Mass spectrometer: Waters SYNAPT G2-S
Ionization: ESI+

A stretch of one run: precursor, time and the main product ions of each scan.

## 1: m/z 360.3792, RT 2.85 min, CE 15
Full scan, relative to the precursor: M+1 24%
360.379;1.00
269.314;0.08
269.304;0.01
268.308;0.38
263.996;0.01
156.137;0.01
92.053;0.01
91.050;0.07

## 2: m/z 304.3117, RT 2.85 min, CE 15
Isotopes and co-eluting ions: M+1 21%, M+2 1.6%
304.311;1.00
302.786;0.02
301.680;0.01
291.073;0.04
288.964;0.02
288.244;0.02
288.170;0.02
250.975;0.04
234.736;0.03
231.259;0.02
214.255;0.02
214.227;0.01
213.244;0.04
212.239;0.54
206.014;0.01
195.118;0.02
191.001;0.02
165.113;0.02
164.921;0.02
161.002;0.02
137.094;0.01
112.955;0.02
92.054;0.02
91.050;0.34
65.035;0.02

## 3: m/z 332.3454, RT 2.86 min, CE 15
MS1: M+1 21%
332.346;1.00
242.282;0.01
241.279;0.10
240.275;0.41
91.051;0.16

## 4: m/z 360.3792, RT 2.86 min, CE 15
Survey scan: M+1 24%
360.380;1.00
283.133;0.01
269.315;0.07
269.307;0.05
268.861;0.01
268.308;0.52
212.240;0.02
178.933;0.01
163.149;0.02
131.085;0.01
119.069;0.01
98.093;0.01
92.054;0.02
91.051;0.16
58.060;0.01

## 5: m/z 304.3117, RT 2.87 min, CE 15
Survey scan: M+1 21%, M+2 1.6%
304.311;1.00
302.206;0.01
290.230;0.02
283.037;0.02
232.095;0.04
222.279;0.02
219.839;0.02
214.253;0.02
213.245;0.07
212.242;0.62
203.003;0.03
179.156;0.03
163.100;0.01
162.107;0.03
149.109;0.03
91.050;0.19
68.053;0.02

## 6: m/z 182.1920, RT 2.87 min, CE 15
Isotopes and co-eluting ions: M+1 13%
182.193;1.00
142.899;0.20
121.075;0.25
115.094;0.10
83.082;0.24
55.051;0.28

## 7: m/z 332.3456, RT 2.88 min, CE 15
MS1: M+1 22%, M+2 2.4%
332.345;1.00
241.279;0.09
240.275;0.48
91.050;0.13

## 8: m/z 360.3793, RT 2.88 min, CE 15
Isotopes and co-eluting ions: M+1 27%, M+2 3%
360.380;1.00
346.856;0.01
344.801;0.01
341.700;0.01
327.987;0.02
301.887;0.02
291.920;0.01
279.731;0.01
270.320;0.01
269.314;0.08
268.723;0.01
268.309;0.40
172.109;0.01
114.051;0.01
92.054;0.01
91.051;0.15
65.034;0.01
58.062;0.01

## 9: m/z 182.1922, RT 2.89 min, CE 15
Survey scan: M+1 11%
182.192;0.85
137.107;0.12
111.074;0.29
101.947;0.18
100.961;0.34
100.108;0.65
84.086;0.17
83.080;1.00
69.041;0.15

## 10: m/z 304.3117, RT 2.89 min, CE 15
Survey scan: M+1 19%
304.312;1.00
280.272;0.02
267.005;0.01
262.186;0.01
250.979;0.06
250.968;0.01
250.186;0.03
230.249;0.01
213.247;0.06
213.238;0.04
212.248;0.07
212.242;0.46
194.019;0.01
178.999;0.01
178.966;0.02
138.103;0.04
121.073;0.02
92.055;0.08
91.050;0.21
58.058;0.02

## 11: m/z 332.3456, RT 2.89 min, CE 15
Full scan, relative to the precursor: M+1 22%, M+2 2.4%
332.345;1.00
241.278;0.14
240.275;0.50
92.053;0.02
91.051;0.19
58.064;0.01

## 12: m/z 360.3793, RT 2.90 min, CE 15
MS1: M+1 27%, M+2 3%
360.379;1.00
276.851;0.01
274.199;0.01
269.319;0.07
269.309;0.07
268.309;0.46
91.052;0.24

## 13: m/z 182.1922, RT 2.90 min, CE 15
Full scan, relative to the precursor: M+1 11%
182.191;1.00
155.116;0.38
153.114;0.19
123.086;0.13
109.074;0.19
104.044;0.18
100.108;0.46
98.970;0.19
98.011;0.21
83.080;0.37

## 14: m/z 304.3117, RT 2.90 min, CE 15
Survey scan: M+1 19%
304.311;1.00
276.289;0.02
269.030;0.02
267.002;0.03
264.146;0.02
248.999;0.12
248.934;0.02
248.063;0.04
231.253;0.02
223.168;0.03
222.946;0.02
214.246;0.02
213.244;0.06
212.244;0.19
212.240;0.42
205.022;0.03
201.026;0.02
199.032;0.02
192.984;0.03
189.182;0.03
178.055;0.02
168.063;0.01
165.906;0.02
135.078;0.03
124.048;0.02
92.056;0.06
91.051;0.48
69.066;0.06

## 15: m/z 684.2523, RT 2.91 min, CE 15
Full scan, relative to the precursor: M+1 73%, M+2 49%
684.251;0.61
645.799;0.06
432.106;0.14
430.114;0.26
429.112;0.64
402.007;0.09
401.003;0.08
357.086;0.14
356.085;0.10
355.090;0.40
355.081;0.12
344.037;0.06
343.030;0.17
342.033;0.53
341.032;1.00
324.998;0.17
295.114;0.12
283.062;0.07
281.061;0.23
269.001;0.08
267.012;0.25
267.002;0.11
221.092;0.19
221.087;0.31
207.036;0.39
149.044;0.07
147.066;0.18
73.042;0.12

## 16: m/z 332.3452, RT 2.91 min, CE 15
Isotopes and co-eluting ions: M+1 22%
332.345;1.00
241.278;0.08
240.274;0.45
177.981;0.01
92.054;0.01
91.051;0.18
58.059;0.01

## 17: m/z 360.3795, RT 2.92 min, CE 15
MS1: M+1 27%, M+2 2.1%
360.378;1.00
347.316;0.02
285.801;0.02
269.310;0.12
268.308;0.72
235.184;0.02
218.766;0.03
91.050;0.21

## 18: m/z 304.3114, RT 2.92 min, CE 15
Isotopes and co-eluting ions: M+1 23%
304.313;1.00
301.328;0.01
288.104;0.06
267.012;0.02
266.027;0.01
251.152;0.01
250.973;0.01
250.001;0.02
242.039;0.02
230.252;0.01
217.045;0.02
214.250;0.02
213.243;0.11
212.241;0.43
200.046;0.01
194.144;0.03
162.066;0.01
158.102;0.01
154.116;0.01
145.100;0.02
143.072;0.02
112.106;0.02
92.051;0.02
91.051;0.30
83.046;0.01
58.061;0.03

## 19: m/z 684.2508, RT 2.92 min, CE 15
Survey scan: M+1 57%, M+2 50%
684.255;0.28
431.111;0.19
430.117;0.10
430.109;0.17
430.007;0.04
429.113;0.44
401.006;0.11
356.082;0.08
355.087;0.39
343.032;0.13
342.034;0.37
341.034;1.00
327.000;0.05
324.997;0.07
282.060;0.05
281.066;0.08
281.059;0.09
270.004;0.08
268.007;0.08
267.006;0.31
228.272;0.04
221.089;0.39
207.036;0.49
176.093;0.06
148.062;0.06
147.067;0.11
114.890;0.05
73.042;0.06

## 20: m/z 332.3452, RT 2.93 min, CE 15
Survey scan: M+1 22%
332.346;1.00
241.279;0.08
240.274;0.44
92.054;0.01
91.051;0.17

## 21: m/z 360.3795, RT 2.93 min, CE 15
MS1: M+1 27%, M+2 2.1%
360.380;1.00
335.251;0.02
323.225;0.02
270.314;0.02
269.314;0.12
269.308;0.05
268.899;0.02
268.308;0.51
251.134;0.02
213.214;0.01
92.053;0.02
91.050;0.21

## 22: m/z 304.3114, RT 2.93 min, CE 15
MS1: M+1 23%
304.312;1.00
263.134;0.05
259.099;0.02
251.134;0.03
250.979;0.05
244.145;0.03
228.092;0.06
213.252;0.02
213.243;0.03
213.235;0.01
213.083;0.02
212.248;0.08
212.241;0.26
206.994;0.02
203.092;0.04
194.887;0.03
187.110;0.02
178.131;0.02
174.178;0.02
129.871;0.02
92.055;0.01
91.125;0.02
91.050;0.22
65.036;0.02
65.033;0.02

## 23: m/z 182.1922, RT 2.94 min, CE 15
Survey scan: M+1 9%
182.194;1.00
150.145;0.20
100.107;0.23
95.058;0.11

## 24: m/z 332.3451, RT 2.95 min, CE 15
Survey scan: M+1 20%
332.346;1.00
241.279;0.09
240.275;0.45
91.051;0.21

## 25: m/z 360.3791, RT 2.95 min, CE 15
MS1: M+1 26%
360.379;1.00
343.426;0.01
270.315;0.02
269.313;0.05
269.304;0.03
269.293;0.01
268.308;0.55
236.212;0.01
210.052;0.01
142.161;0.02
92.053;0.02
91.051;0.16

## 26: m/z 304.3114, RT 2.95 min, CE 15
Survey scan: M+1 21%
304.311;1.00
291.146;0.02
267.021;0.02
250.975;0.04
249.999;0.03
248.128;0.02
232.921;0.01
222.124;0.02
213.246;0.12
212.242;0.62
199.113;0.03
183.116;0.02
175.150;0.02
146.097;0.01
96.955;0.02
91.114;0.02
91.073;0.02
91.051;0.18
91.048;0.04
84.076;0.02
65.035;0.02
60.996;0.03
58.060;0.02

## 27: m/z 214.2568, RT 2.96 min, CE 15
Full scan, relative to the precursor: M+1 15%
214.258;1.00
172.074;0.05
136.084;0.08
92.033;0.07
72.083;0.10
65.033;0.09

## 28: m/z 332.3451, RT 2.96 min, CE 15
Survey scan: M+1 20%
332.345;1.00
241.277;0.08
240.274;0.45
92.054;0.02
91.051;0.20

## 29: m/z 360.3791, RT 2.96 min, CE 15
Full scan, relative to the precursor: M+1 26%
360.379;1.00
352.207;0.01
317.201;0.01
280.872;0.01
276.835;0.01
273.759;0.01
270.323;0.01
269.313;0.05
269.309;0.03
268.308;0.34
268.248;0.01
227.134;0.01
215.076;0.01
133.050;0.01
119.086;0.01
119.080;0.02
92.054;0.04
91.050;0.10
58.060;0.01

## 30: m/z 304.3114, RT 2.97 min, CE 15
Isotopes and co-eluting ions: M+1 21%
304.310;1.00
285.010;0.02
253.880;0.04
250.975;0.01
213.243;0.04
212.241;0.71
187.062;0.03
164.921;0.02
123.113;0.02
122.094;0.03
111.966;0.02
92.054;0.02
91.051;0.37
58.062;0.04
58.058;0.05

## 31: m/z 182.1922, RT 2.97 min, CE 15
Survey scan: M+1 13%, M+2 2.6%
182.191;1.00
168.066;0.24
166.068;0.13
141.101;0.15
137.107;0.16
100.112;0.27
100.108;0.58
83.082;0.94
54.979;0.22

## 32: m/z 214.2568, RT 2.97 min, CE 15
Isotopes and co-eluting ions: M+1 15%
214.254;1.00
159.116;0.10
107.034;0.10
81.056;0.27

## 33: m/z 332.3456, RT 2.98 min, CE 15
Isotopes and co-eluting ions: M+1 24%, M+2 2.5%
332.345;1.00
241.277;0.08
240.274;0.47
92.054;0.03
91.051;0.15

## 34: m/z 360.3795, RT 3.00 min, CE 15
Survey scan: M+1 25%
360.379;1.00
348.223;0.02
328.967;0.01
303.162;0.02
302.744;0.01
301.801;0.01
275.171;0.02
269.310;0.07
268.308;0.44
240.272;0.01
226.751;0.01
223.161;0.01
95.058;0.01
92.054;0.02
91.049;0.07
65.032;0.01

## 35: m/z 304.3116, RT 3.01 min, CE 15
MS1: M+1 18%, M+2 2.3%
304.312;1.00
291.259;0.02
261.143;0.04
259.716;0.02
257.709;0.02
249.225;0.03
248.994;0.04
244.219;0.02
222.134;0.02
217.196;0.01
213.242;0.03
213.144;0.01
212.241;0.42
194.022;0.02
187.072;0.01
182.064;0.02
178.969;0.01
176.986;0.02
140.063;0.01
136.113;0.01
110.054;0.01
107.080;0.01
97.097;0.02
92.054;0.01
91.051;0.33

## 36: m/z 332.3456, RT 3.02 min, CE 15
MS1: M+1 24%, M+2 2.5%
332.345;1.00
241.278;0.08
240.274;0.41
92.055;0.01
91.051;0.17

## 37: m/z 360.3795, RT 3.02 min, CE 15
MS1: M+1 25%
360.378;1.00
274.887;0.01
270.314;0.01
269.310;0.14
268.872;0.01
268.309;0.42
171.020;0.02
166.069;0.01
92.055;0.01
91.052;0.11

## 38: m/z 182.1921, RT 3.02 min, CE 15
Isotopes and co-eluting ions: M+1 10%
182.193;1.00
155.117;0.18
152.062;0.25
137.105;0.22
125.105;0.24
124.107;0.21
121.075;0.10
114.104;0.22
101.949;0.16
100.108;0.54
83.081;0.24

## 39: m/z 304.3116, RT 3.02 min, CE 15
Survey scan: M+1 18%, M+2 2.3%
304.311;1.00
265.029;0.02
250.973;0.05
248.998;0.06
247.135;0.01
247.080;0.03
221.157;0.03
214.038;0.01
213.244;0.21
212.241;0.67
212.117;0.02
192.982;0.02
163.151;0.02
149.145;0.03
136.112;0.04
122.053;0.02
110.067;0.06
105.040;0.02
93.067;0.04
92.053;0.02
91.051;0.30
69.065;0.03
58.062;0.03

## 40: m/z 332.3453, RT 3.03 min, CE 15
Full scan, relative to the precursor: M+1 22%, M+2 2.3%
332.346;1.00
241.278;0.10
240.275;0.45
92.054;0.03
91.050;0.17
58.061;0.01

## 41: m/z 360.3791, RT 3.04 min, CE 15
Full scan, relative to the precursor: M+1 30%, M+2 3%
360.380;1.00
353.138;0.01
284.946;0.01
270.313;0.01
269.314;0.09
268.309;0.41
254.210;0.01
150.076;0.01
139.052;0.01
91.051;0.11

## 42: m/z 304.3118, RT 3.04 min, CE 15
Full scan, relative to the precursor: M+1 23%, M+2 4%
304.312;1.00
290.219;0.01
274.697;0.04
270.223;0.03
267.003;0.02
266.025;0.02
240.951;0.01
230.251;0.04
222.943;0.02
214.205;0.02
213.244;0.10
212.240;0.37
160.902;0.01
92.052;0.01
91.051;0.37
81.065;0.03
79.014;0.01
65.032;0.01

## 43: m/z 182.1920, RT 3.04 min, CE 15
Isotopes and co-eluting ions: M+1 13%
182.192;1.00
153.116;0.10
106.049;0.10
100.108;0.14
84.087;0.08
71.054;0.07

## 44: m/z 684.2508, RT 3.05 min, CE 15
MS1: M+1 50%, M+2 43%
684.251;0.29
646.337;0.11
431.108;0.19
430.110;0.43
429.113;0.76
402.001;0.13
357.097;0.09
357.083;0.14
356.086;0.19
355.085;0.68
343.040;0.13
343.029;0.55
342.042;0.14
342.031;0.50
341.033;1.00
324.999;0.09
295.116;0.10
282.060;0.14
281.066;0.12
268.006;0.10
267.008;0.36
223.087;0.17
221.092;0.29
221.086;0.43
208.036;0.12
207.036;0.38
147.066;0.31
73.043;0.14

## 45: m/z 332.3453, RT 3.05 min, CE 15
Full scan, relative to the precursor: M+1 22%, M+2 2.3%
332.345;1.00
241.278;0.10
240.797;0.01
240.275;0.48
92.053;0.01
91.051;0.17

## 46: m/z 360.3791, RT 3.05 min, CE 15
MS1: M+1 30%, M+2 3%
360.379;1.00
330.201;0.02
326.998;0.01
311.155;0.02
306.054;0.01
299.686;0.02
298.925;0.02
291.730;0.01
277.122;0.01
276.896;0.01
270.314;0.01
269.309;0.06
268.309;0.38
216.092;0.02
162.931;0.01
91.051;0.12

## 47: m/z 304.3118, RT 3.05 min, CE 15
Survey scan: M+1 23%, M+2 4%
304.311;1.00
247.007;0.07
230.250;0.02
220.968;0.03
213.246;0.09
213.237;0.02
213.222;0.02
212.241;0.59
207.004;0.03
195.190;0.04
180.002;0.04
138.057;0.02
136.110;0.02
136.054;0.01
133.099;0.03
91.054;0.04
91.050;0.28
58.060;0.02

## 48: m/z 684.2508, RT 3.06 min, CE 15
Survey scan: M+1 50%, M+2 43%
684.253;0.39
684.242;0.13
597.290;0.07
432.106;0.08
431.111;0.20
430.116;0.21
429.109;0.53
401.003;0.23
356.087;0.12
355.088;0.44
355.080;0.21
343.033;0.22
342.038;0.15
342.030;0.16
341.031;1.00
325.002;0.16
296.795;0.09
296.227;0.07
282.060;0.09
281.062;0.32
268.989;0.09
267.008;0.23
225.049;0.12
223.086;0.09
221.087;0.40
207.036;0.50
147.066;0.20
73.042;0.07

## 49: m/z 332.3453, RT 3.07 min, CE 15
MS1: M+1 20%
332.346;1.00
251.980;0.01
242.285;0.01
241.279;0.07
240.275;0.43
91.051;0.17

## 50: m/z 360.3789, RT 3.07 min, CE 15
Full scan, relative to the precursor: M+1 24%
360.380;1.00
309.074;0.03
302.075;0.01
298.231;0.01
296.123;0.01
293.197;0.01
269.318;0.05
269.310;0.05
268.309;0.36
221.167;0.01
200.125;0.01
141.934;0.01
91.050;0.13

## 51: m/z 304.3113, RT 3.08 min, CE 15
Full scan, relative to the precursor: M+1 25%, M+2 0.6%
304.309;1.00
265.137;0.03
250.972;0.02
248.137;0.05
246.109;0.07
236.950;0.03
214.244;0.02
213.245;0.14
212.795;0.02
212.242;0.92
198.228;0.03
150.084;0.07
140.065;0.04
134.102;0.07
91.050;0.82
65.033;0.10
55.052;0.03
